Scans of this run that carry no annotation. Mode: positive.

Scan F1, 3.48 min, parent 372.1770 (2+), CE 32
84.0442	14
84.0809	27
110.0714	68
129.1023	70
136.0758	49
165.0540	12
182.0810	16
240.1343	13
267.6428	21
305.1358	7
319.1388	15
363.6632	9
372.1766	100
504.2224	9

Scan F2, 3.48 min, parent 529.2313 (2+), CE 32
84.0444	57
84.0811	29
101.0708	39
129.1024	100
181.0614	27
186.1232	33
227.0660	40
244.0917	26
261.1556	35
355.1212	46
445.2426	73
532.2759	34
613.2101	26
703.3360	26

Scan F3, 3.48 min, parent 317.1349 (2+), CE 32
84.0442	64
84.0804	44
86.0962	38
96.0442	39
110.0714	100
120.0800	26
124.0387	30
130.0498	56
136.0757	69
147.1138	35
205.0820	30
242.9236	26
249.0963	28
308.6221	41

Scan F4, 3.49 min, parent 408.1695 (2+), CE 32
74.0602	17
84.0444	61
84.0808	31
102.0550	65
129.1024	100
130.0501	40
140.0705	54
147.0767	30
167.0815	17
185.0922	34
213.0868	23
240.1342	23
346.2084	29
475.2536	20

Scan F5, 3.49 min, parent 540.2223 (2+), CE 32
84.0444	11
84.0810	16
101.0711	11
107.2061	4
110.0722	9
129.1026	21
185.0920	4
204.1370	3
227.0682	4
302.8044	8
479.2280	4
518.2574	9
531.7100	5
540.2219	100

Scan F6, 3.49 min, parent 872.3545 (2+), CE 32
151.1644	5
643.2748	5
664.7902	8
832.7990	6
841.3777	6
850.3395	18
850.8112	10
863.3634	14
863.8393	15
872.3478	100
935.8950	6
1357.8899	9

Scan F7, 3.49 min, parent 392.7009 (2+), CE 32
70.0652	66
74.0600	25
84.0447	27
86.0964	58
87.0554	29
110.0717	69
116.0713	35
129.1031	17
149.0238	39
150.0279	16
156.0785	23
166.0966	16
185.1649	16
392.6960	100

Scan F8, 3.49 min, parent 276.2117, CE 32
58.0651	34
81.0696	88
84.0440	91
84.0805	88
86.0963	56
99.0800	70
112.1120	100
124.9918	35
143.0035	33
218.1678	37
218.8697	47
258.1342	42
267.2085	38
267.7011	38

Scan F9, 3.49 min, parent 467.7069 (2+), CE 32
70.0653	100
84.0445	14
84.0809	22
86.0965	90
104.0529	11
105.0662	12
110.0714	37
129.1023	26
157.0972	11
195.0877	11
438.7014	23
438.9495	23
584.6012	18
584.9302	19

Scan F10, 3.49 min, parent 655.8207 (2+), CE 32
101.0707	4
110.0720	11
129.1021	5
157.0964	6
183.1499	4
211.1419	4
216.0968	3
362.1989	5
599.2780	19
599.7816	5
646.8101	6
647.3139	4
655.8191	100
1100.5056	6

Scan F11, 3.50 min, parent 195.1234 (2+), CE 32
84.9599	37
86.0960	22
89.9396	18
90.9479	13
105.9349	71
107.9504	15
117.9352	15
123.9452	16
129.1026	33
131.9512	12
149.9612	100
167.9718	34
176.9831	15
195.1211	15

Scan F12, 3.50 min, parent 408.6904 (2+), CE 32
84.0444	59
84.0810	28
102.0550	71
129.1025	100
130.0502	48
140.0710	60
147.0763	39
167.0816	23
185.0921	37
195.0770	20
213.0876	25
240.1364	21
346.2083	31
475.2507	19

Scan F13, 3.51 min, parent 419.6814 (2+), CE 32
84.0444	8
84.0808	12
102.0552	16
129.1023	39
130.0504	8
140.0706	4
147.0766	5
240.1359	9
241.0886	3
346.2081	3
364.1132	5
411.1729	3
419.6807	100
816.3705	7

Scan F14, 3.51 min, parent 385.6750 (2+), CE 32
70.0653	100
88.0395	14
102.0550	13
112.0870	21
113.0707	28
114.0547	12
115.0867	16
116.0707	90
158.0926	57
175.1195	36
183.1128	44
196.0607	12
355.6415	12
501.2409	13

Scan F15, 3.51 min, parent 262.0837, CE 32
218.0942	100
218.1317	2
262.0839	18

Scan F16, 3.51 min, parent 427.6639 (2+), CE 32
66.7218	26
77.4634	22
84.0445	56
88.0391	23
101.0719	23
110.0715	67
124.0407	31
136.0756	69
159.0766	57
165.0556	29
277.4156	21
302.7946	28
419.1543	35
427.6615	100

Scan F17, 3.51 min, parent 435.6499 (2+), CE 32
70.0650	43
84.0443	100
84.0808	51
102.0545	84
110.0710	70
129.1010	56
130.0497	53
147.0752	47
362.1256	46
384.1369	89
384.6428	45
413.1351	45
413.6439	66
435.6472	91

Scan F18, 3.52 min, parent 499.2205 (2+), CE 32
86.0964	43
88.0393	33
110.0713	29
133.0605	10
141.1025	10
155.1178	20
156.0770	33
183.1129	22
200.1393	100
228.1340	20
244.0919	13
267.1084	10
770.3066	40
771.3031	10

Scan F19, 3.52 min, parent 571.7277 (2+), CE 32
105.0663	7
110.0709	10
112.0871	8
126.0549	9
175.1186	12
507.7346	18
508.2318	8
513.7343	29
514.2303	11
522.7380	100
523.2339	42
527.2527	14
549.2234	12
571.7277	53

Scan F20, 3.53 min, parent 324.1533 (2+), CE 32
70.0654	24
72.0809	34
84.0443	20
88.0394	17
102.0548	17
127.0870	19
130.0503	16
142.0858	12
148.0596	11
187.1077	100
196.1116	83
241.1313	12
259.0900	11
433.2006	73

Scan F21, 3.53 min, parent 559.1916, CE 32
218.0941	100
262.0837	82

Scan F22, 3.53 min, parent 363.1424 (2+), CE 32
72.0811	14
84.0445	35
84.0812	28
102.0552	14
110.0721	8
129.1030	24
130.0500	10
332.1201	22
340.6375	25
345.6157	10
346.1160	9
354.6303	51
355.1344	19
363.1441	100

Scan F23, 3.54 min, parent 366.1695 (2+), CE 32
84.0445	100
86.0966	29
87.0554	29
88.0394	58
101.0710	21
102.0550	37
130.0501	69
147.0765	49
183.1130	16
200.1397	60
211.1082	15
226.0827	15
228.1343	42
243.1086	17

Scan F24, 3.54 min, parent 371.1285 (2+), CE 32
70.0659	15
84.0449	36
84.0809	40
86.0965	81
106.0501	18
110.0711	100
129.1022	52
156.0767	16
238.9750	60
298.9989	16
317.0081	31
319.6137	20
371.1242	21
455.9232	28

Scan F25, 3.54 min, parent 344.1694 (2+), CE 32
84.0449	100
86.0967	26
102.0551	29
130.0506	47
147.0758	45
201.1242	44
202.1257	49
226.0825	40
235.0892	41
238.9743	28
299.6095	49
302.8073	29
313.1172	27
322.1249	75

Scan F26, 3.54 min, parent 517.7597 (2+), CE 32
72.0808	13
84.0445	43
84.0808	25
101.0709	20
102.0551	18
129.0662	41
129.1014	18
130.0501	57
147.0766	100
240.0936	24
490.2630	32
676.3591	13
777.4078	17
888.4395	12

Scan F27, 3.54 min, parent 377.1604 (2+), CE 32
84.0443	15
86.0963	46
87.0553	35
88.0394	100
141.1023	15
155.1175	20
183.1137	22
200.1393	90
211.1063	19
308.1288	16
360.1360	26
398.1260	18
526.1865	61
649.2562	28

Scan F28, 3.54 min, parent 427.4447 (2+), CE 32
70.0281	20
70.0653	30
84.0445	84
84.0808	33
86.0962	26
88.0391	68
99.0548	24
110.0717	100
136.0759	68
141.0658	18
159.0757	81
165.0538	29
182.0799	27
430.1612	19

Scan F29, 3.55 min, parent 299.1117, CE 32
70.0652	3
73.0468	10
91.0578	4
136.0626	3
166.0724	75
167.0750	100
184.9646	4
265.0209	18
267.0029	17
268.9923	8
281.0510	84
282.0551	4
283.0328	52
285.0267	22

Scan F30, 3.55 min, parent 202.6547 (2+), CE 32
58.0654	3
84.0811	5
84.9595	3
85.0760	2
112.1122	61
129.1387	100
144.1015	3
146.0967	6
156.1385	29
157.1409	2
170.9906	3
185.0059	3
189.0011	9
192.1021	10

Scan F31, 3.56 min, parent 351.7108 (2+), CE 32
72.0809	40
84.0809	17
86.0965	100
129.1024	78
185.1650	89
186.1240	23
186.1678	8
213.1599	24
234.1084	7
257.1609	12
344.1929	14
419.2246	8
490.2623	43
491.2666	9

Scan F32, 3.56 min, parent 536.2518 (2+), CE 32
84.0809	6
110.0714	54
253.0933	12
357.6698	7
421.7170	27
422.2185	9
462.2431	8
472.2046	9
527.2477	10
527.7413	17
536.2526	100
577.2717	6
590.3411	11
705.3688	11

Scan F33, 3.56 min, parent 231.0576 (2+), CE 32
73.0285	56
75.0443	100
112.9912	53
113.0343	80
136.9040	43
164.9003	41
168.9921	72
170.9146	70
187.0015	80
188.9242	70
216.9182	63
225.0193	43
241.0130	42
243.0313	43

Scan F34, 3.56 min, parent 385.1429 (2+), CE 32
84.0441	51
101.0710	28
110.0717	26
240.5974	62
252.9914	25
267.6029	54
276.1157	80
276.6192	27
303.5900	21
312.1096	100
312.6088	23
321.1129	21
362.6316	28
376.6253	50

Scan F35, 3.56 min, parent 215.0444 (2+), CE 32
70.0657	5
72.0809	35
74.0601	6
84.0807	4
86.0966	9
101.0710	6
113.0344	3
116.0707	100
142.1236	3
168.9909	2
187.1441	25
302.7793	2

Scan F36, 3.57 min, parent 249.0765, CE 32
84.9594	2
158.9959	1
174.8994	2
203.1183	1
207.0302	3
234.9527	5
249.0763	100

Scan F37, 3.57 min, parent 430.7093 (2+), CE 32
72.0810	22
84.0445	88
84.0808	57
88.0386	20
101.0708	29
110.0712	59
129.1024	65
130.0501	60
147.0768	100
152.0577	36
185.0541	19
262.1017	33
298.1137	20
315.0722	26

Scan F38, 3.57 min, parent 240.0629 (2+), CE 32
60.0221	100
175.4628	78

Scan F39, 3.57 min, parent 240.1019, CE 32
60.0219	1
60.0284	1
226.0503	1
240.1022	100

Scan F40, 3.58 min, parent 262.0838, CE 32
84.0810	9
85.0282	6
110.0708	8
218.0945	100
262.0870	28

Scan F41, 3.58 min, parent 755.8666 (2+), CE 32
110.0714	6
129.1023	9
147.1128	2
157.0972	3
216.0984	3
261.1555	4
295.1423	2
332.1946	3
675.3783	2
682.8151	2
691.8237	2
746.8663	6
747.3521	6
755.8694	100

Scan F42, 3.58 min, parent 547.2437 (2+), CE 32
84.0444	7
84.0807	13
110.0714	32
119.0815	5
129.1028	16
209.1381	5
474.1854	5
483.1963	20
483.6956	8
538.2391	7
538.7395	5
540.5851	7
547.2404	100
714.3032	6

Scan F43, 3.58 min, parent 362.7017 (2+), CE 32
70.0656	22
72.0814	24
84.0806	57
86.0957	100
88.0395	36
110.0716	85
129.1024	43
129.3066	22
185.1652	69
187.1445	95
201.1249	45
214.7558	22
302.8103	50
512.2440	59

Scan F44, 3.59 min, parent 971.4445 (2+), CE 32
164.1181	11
209.1396	22
237.1344	11
253.0928	4
334.1510	5
352.1615	5
652.2697	5
853.3831	3
962.4400	4
962.9345	6
963.4294	3
971.4439	100
1038.5333	4
1290.6097	5

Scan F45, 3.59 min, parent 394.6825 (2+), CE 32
84.0446	20
84.0807	29
102.0550	14
110.0718	100
129.1020	17
136.0751	29
162.0919	23
195.0863	19
209.1402	14
291.1343	21
352.1620	12
385.6759	51
386.1778	18
394.6850	27

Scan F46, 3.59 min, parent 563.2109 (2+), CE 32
84.0445	19
84.0807	23
88.0395	10
110.0717	100
129.1026	26
136.0766	17
159.0765	28
182.0809	12
253.0944	11
541.2973	55
541.7844	28
554.2545	17
557.5800	12
557.9056	15

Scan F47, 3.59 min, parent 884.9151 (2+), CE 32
798.8466	2
811.8514	2
812.3528	9
812.8412	5
820.8596	13
821.3629	10
821.8678	3
862.9097	4
863.3725	4
874.9085	2
875.8977	7
876.3919	7
876.8310	3
884.9041	100

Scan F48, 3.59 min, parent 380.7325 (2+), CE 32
70.0650	4
84.0442	7
86.0962	10
110.0714	100
129.1027	5
156.0771	28
164.1189	6
209.1400	15
225.1029	4
237.1338	7
294.1668	5
302.7821	5
323.6729	6
380.7308	38

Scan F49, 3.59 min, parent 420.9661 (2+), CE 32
70.0652	18
84.0441	19
84.0805	13
110.0713	100
112.0868	6
129.0666	9
129.1013	7
189.1452	6
209.1384	8
237.1338	7
253.0928	10
315.0643	6
357.6697	12
464.0621	6

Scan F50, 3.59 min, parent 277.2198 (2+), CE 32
60.0810	15
61.0847	4
69.0701	20
70.0732	11
85.0285	100
86.0317	42
97.0647	11
98.0680	8
115.0755	81
116.0789	66
144.1022	5
145.1056	6
199.0963	11
200.1001	34

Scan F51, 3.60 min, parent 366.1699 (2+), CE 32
54.0184	31
70.0652	38
71.4525	33
84.0443	63
86.0972	34
102.0552	38
110.0714	100
138.0554	53
156.0761	35
168.0673	43
173.2737	36
204.0872	39
385.7766	33

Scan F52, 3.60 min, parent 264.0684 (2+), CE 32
58.5650	6
60.0809	15
70.0650	15
75.0263	22
75.3268	6
78.4544	7
84.0437	11
85.0287	100
87.7981	7
103.0206	16
121.0318	10
144.0781	7
174.0910	9
205.0531	34

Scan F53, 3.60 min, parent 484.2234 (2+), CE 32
84.0447	15
84.0809	20
93.4043	16
110.0716	100
187.1447	18
196.5273	16
235.0823	21
291.0903	14
302.8199	25
475.2225	21
484.2230	81
528.9471	18

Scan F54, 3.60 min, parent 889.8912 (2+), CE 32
129.1023	12
142.1095	9
187.1437	9
782.8258	10
783.3209	9
852.8569	7
858.3743	10
858.8731	15
867.3709	39
867.8719	40
868.3570	15
880.8860	17
881.3439	11
889.8942	100

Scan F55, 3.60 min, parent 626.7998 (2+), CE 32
112.0870	2
136.0758	12
175.1193	2
432.2243	3
536.7548	2
553.7649	3
554.2654	2
562.7712	11
563.2751	5
617.8017	3
618.2867	6
618.7883	2
626.8002	100
821.3643	2

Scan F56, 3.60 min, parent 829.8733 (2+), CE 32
129.1023	39
141.0661	30
243.1089	19
269.1249	21
401.1779	26
445.2410	49
532.2756	18
629.7821	16
703.3349	18
820.8663	19
821.3651	30
829.8666	100
1258.5706	53
1259.5610	28

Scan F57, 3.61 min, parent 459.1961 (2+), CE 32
70.0654	25
72.0808	34
84.0446	50
84.0808	55
101.0713	27
102.0550	36
129.1023	100
185.0924	69
213.0864	26
229.0819	80
240.1347	29
262.1398	43
450.7267	25
661.3163	46

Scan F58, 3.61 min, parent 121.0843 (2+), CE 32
68.3333	4
78.9973	8
84.9596	39
88.9530	8
93.0126	14
93.0705	10
94.0734	5
100.0399	4
103.0547	6
104.0575	18
111.0234	14
121.0842	100
161.8575	4
193.8401	4

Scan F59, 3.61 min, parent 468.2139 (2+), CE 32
70.0655	82
72.0810	38
84.0446	46
84.0811	49
86.0969	32
110.0722	50
118.0498	30
129.1026	100
187.1437	90
240.1371	32
247.0915	70
262.1417	39
275.0887	34
661.3109	29

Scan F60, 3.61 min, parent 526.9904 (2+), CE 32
84.0446	17
101.0711	9
110.0716	100
129.1022	12
136.0752	16
209.1398	17
237.1342	9
505.7298	12
505.9752	13
508.7315	9
509.2342	11
513.2305	12
513.4829	15
513.7337	11

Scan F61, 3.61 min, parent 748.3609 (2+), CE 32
110.0715	10
129.1025	12
157.0977	4
216.0998	3
332.1928	3
616.7740	3
646.8167	6
682.3350	11
682.8360	4
691.8207	9
739.3489	5
739.8573	10
740.3517	5
748.3625	100

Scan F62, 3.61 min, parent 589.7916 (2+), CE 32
84.0808	10
86.0965	9
101.0711	9
110.0714	11
129.1023	10
187.1442	50
517.5624	9
518.9006	11
581.2796	28
581.7777	14
589.7900	100
775.8430	20
776.3375	8
777.8483	28

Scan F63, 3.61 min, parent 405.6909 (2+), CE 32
70.0653	31
84.0809	36
110.0715	26
187.1450	24
252.0828	24
274.5953	12
330.1258	47
330.6201	33
331.1190	13
339.1324	100
339.6296	38
348.1365	25
396.6456	92
397.1455	38

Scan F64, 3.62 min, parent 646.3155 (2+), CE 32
101.0710	25
110.0713	100
129.1023	50
157.0975	25
167.0904	16
195.0878	27
266.1606	13
276.1549	24
572.7640	31
597.7563	19
602.3180	36
607.2974	15
637.2767	29
637.7861	23

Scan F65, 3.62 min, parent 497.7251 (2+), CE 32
70.0652	100
84.0446	18
84.0808	32
110.0715	71
129.1023	48
136.0754	9
157.0973	11
209.1397	9
476.1956	11
492.2362	10
492.5733	11
492.7139	11
689.8177	10
698.3358	15

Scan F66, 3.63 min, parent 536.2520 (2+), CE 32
84.0808	21
110.0716	81
129.1028	24
156.0764	10
253.0975	8
421.7174	34
422.2181	14
526.7622	17
527.2567	37
527.7430	26
536.2556	100
577.2728	8
590.3401	13
705.3626	11

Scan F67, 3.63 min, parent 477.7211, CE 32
70.0653	41
84.0441	53
84.0805	37
110.0717	100
152.0566	55
203.8791	38

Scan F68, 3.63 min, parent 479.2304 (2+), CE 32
110.0715	52
225.0984	18
235.0834	10
236.0669	12
253.0932	49
421.7178	23
422.2196	10
462.2432	12
470.2266	19
470.7278	10
479.2305	100
577.2743	10
590.3401	14
705.3708	20

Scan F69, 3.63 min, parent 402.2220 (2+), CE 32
70.0649	5
74.0601	12
84.0444	6
102.0550	4
166.1136	6
203.1024	6
222.6574	7
230.6350	7
287.1775	12
345.6798	38
346.1804	10
380.2060	5
402.2218	100
556.3189	4

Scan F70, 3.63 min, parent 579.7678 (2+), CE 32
84.0810	7
110.0714	44
129.1024	12
235.0840	5
253.0924	10
465.2378	16
465.7332	7
527.2425	8
570.7673	7
571.2528	14
571.7579	7
579.7690	100
677.3770	11
792.4045	11

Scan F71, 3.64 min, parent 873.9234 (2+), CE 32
129.1025	5
187.1441	19
694.2985	3
758.3435	4
758.8362	3
766.8609	17
767.3527	13
767.8395	3
809.8713	3
864.9305	4
865.4106	4
873.9144	100
1532.6753	4
1533.6654	3

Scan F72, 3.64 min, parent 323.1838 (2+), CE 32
84.0447	6
95.0602	22
110.0717	24
130.0657	11
218.8679	5
260.1751	7
269.1807	31
269.6794	12
278.1862	84
278.6875	28
292.1822	9
301.1889	100
301.6908	31
446.3019	7

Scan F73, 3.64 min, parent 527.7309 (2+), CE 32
84.0446	12
86.0965	44
88.0394	34
110.0715	56
155.1182	20
183.1128	26
200.1396	100
213.0977	29
228.1348	21
244.0923	10
527.7336	13
584.2466	12
827.3335	45
828.3154	15

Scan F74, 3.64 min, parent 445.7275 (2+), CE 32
70.0653	100
84.0445	13
84.0810	42
86.0964	62
101.0705	20
110.0713	32
129.1022	35
142.1090	49
170.1038	15
187.1440	94
516.2131	17
516.5493	21
522.2191	36
522.5542	29

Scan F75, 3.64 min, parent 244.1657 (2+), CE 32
72.0812	23
84.0444	27
86.0967	100
87.0995	21
129.1029	31
132.1024	25
133.1060	25
147.1145	17
185.1650	20
198.1306	45
204.1353	25
229.9340	19
229.9995	22
275.1718	37

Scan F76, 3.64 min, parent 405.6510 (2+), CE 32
70.0650	69
84.0440	44
84.0808	41
110.0710	50
129.1018	20
187.1449	34
277.1708	35
330.1341	21
339.1324	53
339.6329	27
375.8310	100
376.1683	54
376.4967	20
396.6408	58

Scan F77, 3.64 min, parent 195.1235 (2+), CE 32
72.9373	8
84.9597	24
89.9402	13
90.9484	8
105.9349	50
107.9506	10
117.9355	14
123.9453	17
125.0712	13
129.1025	11
149.9613	100
163.9779	11
167.9711	31
176.9836	9

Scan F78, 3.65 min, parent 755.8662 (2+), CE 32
105.0662	2
110.0715	7
129.1023	10
157.0984	3
216.0985	3
226.1184	2
261.1572	4
295.1386	3
332.1946	3
682.8080	3
746.8673	6
747.3529	6
755.8691	100
812.4447	2

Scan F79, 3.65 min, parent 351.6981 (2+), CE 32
70.0654	13
84.0439	21
84.0808	12
86.0965	17
102.0553	12
110.0716	17
129.1022	11
130.0650	12
286.1522	11
287.1755	12
295.1560	43
295.6639	15
342.6953	12
351.6990	100

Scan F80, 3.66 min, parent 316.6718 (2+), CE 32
56.0499	17
74.0601	100
84.0445	41
100.0220	18
129.0660	16
171.0765	26
187.1089	21
189.0880	24
203.0485	35
217.0830	22
239.1516	17
416.2605	90
417.2622	18
531.2841	38

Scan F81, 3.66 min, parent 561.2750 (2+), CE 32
84.0443	23
84.0809	26
101.0707	14
110.0720	19
129.1021	33
130.0503	57
143.1183	41
147.0768	100
218.1148	14
504.2463	65
504.5828	39
504.9135	25
755.8697	25
756.3433	18

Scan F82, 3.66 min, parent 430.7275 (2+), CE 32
70.0654	81
84.0445	100
84.0810	20
86.0963	22
87.0557	21
88.0393	33
101.0710	28
110.0714	44
129.1019	60
130.0498	80
147.0767	86
200.1391	55
228.1334	36
597.7716	21

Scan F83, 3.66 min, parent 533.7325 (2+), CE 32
84.0446	12
84.0809	14
102.0553	11
110.0714	98
129.1019	10
195.0858	27
290.1595	9
394.2196	9
423.2202	9
475.7380	9
476.2355	10
484.7437	100
485.2446	38
533.7334	65

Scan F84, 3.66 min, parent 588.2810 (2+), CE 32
84.0808	27
101.0706	17
129.1023	40
187.1443	100
516.8981	29
517.2329	21
544.2737	20
566.2867	64
566.7882	34
588.2744	40
766.3290	18
774.8430	65
775.3362	46
775.8322	21

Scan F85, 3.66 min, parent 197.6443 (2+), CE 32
84.0447	80
86.0961	100
104.9632	22
105.9351	58
106.9362	22
118.9416	21
132.9580	25
136.9550	21
149.9621	40
150.9639	81
151.1232	38
152.1073	22
205.1335	21
302.7866	22

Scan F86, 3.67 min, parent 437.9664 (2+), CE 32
70.0652	85
84.0443	40
84.0809	46
86.0967	23
101.0712	24
110.0717	50
129.1024	44
143.1187	24
187.1444	100
426.9491	30
427.2037	18
427.4573	13
511.9080	34
512.2350	21

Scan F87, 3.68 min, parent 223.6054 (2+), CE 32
56.0498	11
58.0653	7
84.0444	17
84.0809	8
110.0713	21
129.1024	9
156.0769	32
207.0325	100
208.0333	19
209.0120	29
226.0437	88
227.0223	35
228.0227	6
319.1421	10

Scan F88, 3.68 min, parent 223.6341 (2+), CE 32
56.0498	11
58.0653	7
84.0445	18
84.0808	10
110.0714	23
129.1030	14
156.0770	36
207.0323	100
208.0336	23
209.0114	30
226.0434	98
227.0219	38
299.1142	7
319.1372	9

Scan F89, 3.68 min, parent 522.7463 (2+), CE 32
84.0809	9
110.0714	47
129.1023	15
225.0977	15
235.0830	8
236.0666	13
253.0930	38
368.1192	9
465.2343	18
470.2265	8
513.7397	14
522.7472	100
677.3773	13
792.3980	18

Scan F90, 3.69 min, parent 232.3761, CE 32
60.0808	8
85.0285	100
144.1026	3
173.0807	28

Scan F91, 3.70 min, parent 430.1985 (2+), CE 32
70.0654	35
84.0441	43
84.0810	29
89.9608	28
110.0717	100
129.1030	32
186.7106	27
241.8805	28

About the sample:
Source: Homo sapiens
Acquired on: Thermo Q Exactive HF-X Orbitrap
Study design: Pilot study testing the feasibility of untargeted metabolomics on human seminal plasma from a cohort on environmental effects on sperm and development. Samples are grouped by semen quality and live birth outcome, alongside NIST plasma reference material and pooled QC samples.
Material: seminal plasma
Clinical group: normal semen quality
Birth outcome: Not-live birth
Sample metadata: seminal quality: NSQ
Dataset: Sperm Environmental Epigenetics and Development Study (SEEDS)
